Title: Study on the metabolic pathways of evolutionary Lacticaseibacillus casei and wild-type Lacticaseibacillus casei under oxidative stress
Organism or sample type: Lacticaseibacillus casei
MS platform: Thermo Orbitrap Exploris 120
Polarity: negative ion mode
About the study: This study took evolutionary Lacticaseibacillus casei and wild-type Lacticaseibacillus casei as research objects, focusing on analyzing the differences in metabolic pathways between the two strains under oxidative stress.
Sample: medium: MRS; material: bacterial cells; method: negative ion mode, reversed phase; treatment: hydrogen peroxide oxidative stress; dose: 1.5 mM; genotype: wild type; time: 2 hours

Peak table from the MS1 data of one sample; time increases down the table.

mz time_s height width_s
603.4887 420 8.2e5 2
94.8094 420 6.6e5 3
421.2449 420 6.2e5 4
396.2244 420 5.1e5 3
416.1506 420 4.9e5 3
826.5492 420 4.9e5 14
874.6992 420 4.9e5 49
132.8679 420 1.1e6 15
409.2447 420 8.1e5 2
742.5398 421 6.8e5 118
75.0088 421 8.4e5 18
222.8409 422 6.4e5 54
246.9812 423 9.7e5 87
645.1508 423 4.2e5 16
116.9212 423 1.8e6 5
473.3063 425 1.4e6 3
284.8413 425 1.4e6 20
100.9293 427 5.8e5 4
89.0244 427 2.3e6 3
118.9270 428 1.0e6 3
102.9323 429 1.9e6 1
212.9110 429 4.2e5 19
89.0244 429 2.4e6 4
102.9320 429 2.6e6 5
116.9212 429 1.4e6 4
380.3171 429 7.8e5 3
102.9379 430 5.6e5 5
128.0102 430 7.3e5 11
183.9345 430 5.3e5 14
132.9235 431 3.0e6 17
102.9320 431 2.4e6 1
102.9319 432 2.6e6 10
89.0244 432 2.2e6 1
116.9212 432 1.7e6 4
184.9160 432 1.0e6 31
316.9480 432 8.9e5 13
384.9353 432 5.6e5 8
339.1998 432 5.4e5 20
677.3518 432 5.2e5 8
381.1951 432 4.0e5 4
100.9301 432 6.5e5 4
691.3678 433 5.4e5 10
100.9293 433 6.7e5 8
116.9219 434 1.3e6 2
89.0244 434 2.4e6 5
114.9344 434 2.3e6 2
113.9263 436 7.3e5 9
693.4717 436 6.4e5 16
707.4870 436 7.5e5 127
893.5764 436 5.1e5 11
747.5187 437 1.4e6 121
303.2001 437 7.6e5 24
861.5492 437 3.9e5 8
118.9269 437 1.4e6 9
716.5251 437 7.9e5 20
677.4763 437 4.8e5 121
328.9037 438 8.1e5 4
118.9183 438 7.5e5 3
195.8109 438 6.8e5 2
153.8686 438 6.5e5 4
867.5603 438 5.7e5 11
155.8657 438 4.0e5 4
197.8080 438 8.6e5 2
199.8050 438 4.3e5 3
267.1438 438 4.1e5 11
100.9373 438 1.3e6 12
100.9385 438 6.5e5 1
377.2728 439 1.1e6 6
100.9301 439 4.6e5 3
118.9269 439 1.2e6 2
234.8199 439 8.6e5 3
260.9163 439 8.0e5 6
476.8346 439 4.1e5 4
100.9291 439 5.2e5 4
286.8412 440 5.9e5 6
262.9118 440 4.2e5 5
100.9379 440 6.8e5 9
148.9188 440 2.4e6 2
104.9290 440 1.4e6 2
408.8469 440 1.0e6 4
410.8421 440 7.4e5 4
558.7730 440 6.0e5 3
556.7778 440 5.4e5 3
835.5342 441 4.6e5 10
490.7856 441 3.0e6 3
344.8508 441 2.3e6 3
104.9290 441 1.8e6 3
332.8266 441 1.7e6 4
330.8308 441 1.5e6 4
638.7164 441 8.6e5 3
440.7847 441 7.0e5 3
480.7572 441 6.6e5 3
494.7787 441 5.4e5 2
296.8698 441 5.1e5 3
636.7210 441 5.1e5 3
150.9344 441 4.8e5 4
196.9220 441 4.7e5 4
478.7612 441 4.4e5 3
150.9164 441 4.2e5 4
488.7902 441 2.4e6 3
148.9390 441 1.3e6 4
337.8622 441 6.7e5 3
516.7106 441 6.5e5 3
514.7149 441 6.2e5 3
189.9316 441 4.6e5 4
298.8652 441 4.3e5 3
366.7843 441 1.6e6 4
136.8946 441 9.2e5 5
130.9397 441 7.6e5 4
90.9335 441 7.2e5 4
370.7760 441 4.3e5 4
174.8639 442 2.5e6 6
176.8593 442 1.1e6 6
116.9213 442 1.0e6 5
362.8752 442 6.5e5 6
118.9328 442 5.8e5 15
220.8491 442 7.5e5 5
189.8510 442 6.3e5 6
717.3811 442 4.4e5 3
118.9269 443 2.2e6 3
923.5064 443 9.5e5 4
710.3927 443 5.2e5 4
320.7744 443 4.4e5 9
700.3224 443 1.1e6 5
709.3276 443 5.1e5 4
470.8175 443 4.4e5 2
322.8868 443 1.8e6 3
324.8822 443 6.9e5 2
231.9317 443 1.9e6 21
348.8115 443 6.7e5 3
187.9419 443 5.0e5 17
91.0037 444 6.8e5 8
98.9391 444 2.3e6 4
118.9327 444 1.2e6 3
304.9141 444 1.1e6 3
200.8809 444 5.5e5 5
297.1531 444 9.3e5 8
146.9612 444 7.8e5 3
247.8863 444 5.3e5 4
191.9462 444 4.5e5 4
164.9273 445 6.3e5 5
168.8363 445 8.0e5 3
170.8333 445 1.3e6 3
318.8168 445 1.1e6 6
172.8303 445 8.6e5 3
300.8063 445 6.8e5 4
236.8577 445 4.8e5 5
137.8919 445 4.3e5 6
312.8362 446 1.0e6 7
155.8656 446 7.3e5 10
205.8397 446 5.4e5 4
136.8917 446 2.9e6 7
153.8686 446 1.2e6 4
390.7469 446 4.3e5 5
208.8249 447 8.2e5 12
210.8211 447 4.9e5 9
169.8341 447 4.3e5 8
310.7464 447 4.2e5 5
75.0087 447 1.7e6 7
253.7938 447 1.2e6 4
255.7909 447 8.6e5 4
243.7905 447 7.8e5 8
257.8565 447 7.3e5 9
308.7503 447 5.5e5 5
301.7275 447 4.8e5 3
277.7701 447 2.2e6 7
135.8948 447 1.2e6 7
167.8368 447 4.5e5 8
293.7413 447 4.2e5 3
218.8531 447 2.5e6 10
241.7934 447 1.1e6 8
161.9136 447 8.6e5 4
281.7642 447 7.8e5 6
338.7608 447 7.0e5 4
132.9002 447 5.5e5 6
84.9906 447 4.2e5 10
238.8359 447 4.1e5 5
236.8171 448 3.0e6 3
201.8591 448 1.1e6 5
300.7761 448 5.9e5 4
88.0040 448 5.4e5 23
399.7014 448 2.2e6 2
341.7185 448 1.9e6 4
416.7042 448 1.6e6 3
256.8463 448 1.6e6 6
400.7015 448 1.0e6 2
314.7846 448 1.0e6 3
417.7045 448 7.7e5 2
438.6862 448 5.1e5 3
198.8645 448 4.8e5 6
516.6302 448 3.9e5 3
235.8201 448 1.8e6 3
199.8511 448 1.6e6 7
91.0037 448 1.0e6 8
441.6441 448 8.6e5 3
232.8254 448 8.5e5 4
162.9824 448 7.9e5 8
237.8172 448 6.8e5 3
418.7041 448 6.7e5 5
397.7069 448 5.0e5 2
299.7763 449 1.6e6 4
244.8487 449 6.0e5 5
129.0557 449 4.5e5 10
119.0350 449 4.5e5 17
118.9925 449 4.1e5 7
344.7154 449 4.0e5 4
75.0087 449 1.9e6 1
261.8510 449 1.2e6 10
101.0244 449 1.3e6 7
129.0194 449 8.1e5 26
131.0350 449 4.2e5 11
129.0193 451 7.1e5 4
75.0087 451 2.2e6 4
117.0193 452 7.9e5 15
96.9601 453 4.4e5 9
115.9207 453 1.1e6 4
75.0088 454 2.2e6 2
257.8192 454 4.3e5 10
119.9075 454 6.3e5 5
163.8974 454 6.5e5 18
255.8222 454 4.6e5 10
87.0087 455 1.9e6 6
129.0557 455 5.1e5 2
101.9338 455 5.8e5 5
129.0193 456 7.4e5 6
173.9262 456 5.9e5 22
96.9699 456 1.1e6 2
129.0557 456 5.8e5 1
119.9080 457 5.7e5 3
129.0557 458 5.0e5 3
91.0037 458 1.1e6 7
117.0193 458 7.7e5 4
127.8702 458 6.1e5 6
129.9364 459 5.3e5 16
87.0087 460 2.1e6 5
127.8702 460 7.5e5 4
131.0349 461 4.8e5 3
96.9696 461 1.1e6 9
87.0087 461 2.1e6 2
91.0037 461 1.3e6 3
75.0087 461 2.4e6 8
100.9336 461 2.2e6 3
96.9601 462 7.3e5 8
117.0193 462 7.7e5 3
129.0193 462 6.1e5 1
87.0087 463 2.2e6 2
96.9696 463 1.2e6 3
114.9340 464 5.9e5 1
131.0350 464 4.0e5 3
125.8732 465 1.3e6 12
117.0193 465 8.0e5 3
129.0193 465 6.5e5 3
114.9341 465 5.4e5 4
96.9601 466 1.2e6 2
87.0087 466 2.3e6 2
125.8732 467 1.4e6 3
117.9287 467 1.1e6 3
87.0087 468 2.3e6 2
88.0040 468 4.6e5 6
91.0037 469 1.1e6 5
129.0193 469 6.2e5 3
131.0350 469 4.4e5 2
129.0193 470 5.7e5 2
87.0087 471 2.4e6 2
129.0193 471 5.7e5 1
125.8731 473 1.6e6 6
127.8702 473 9.9e5 18
101.0244 473 1.7e6 28
88.0040 473 4.8e5 4
75.0087 474 2.7e6 13
91.0036 474 1.2e6 5
129.0193 474 6.1e5 4
100.9336 474 6.6e5 3
87.0087 475 2.7e6 6
125.8731 475 1.4e6 3
88.0040 476 5.2e5 5
96.9601 477 2.4e6 11
96.9698 478 9.1e5 1
87.0087 478 2.9e6 2
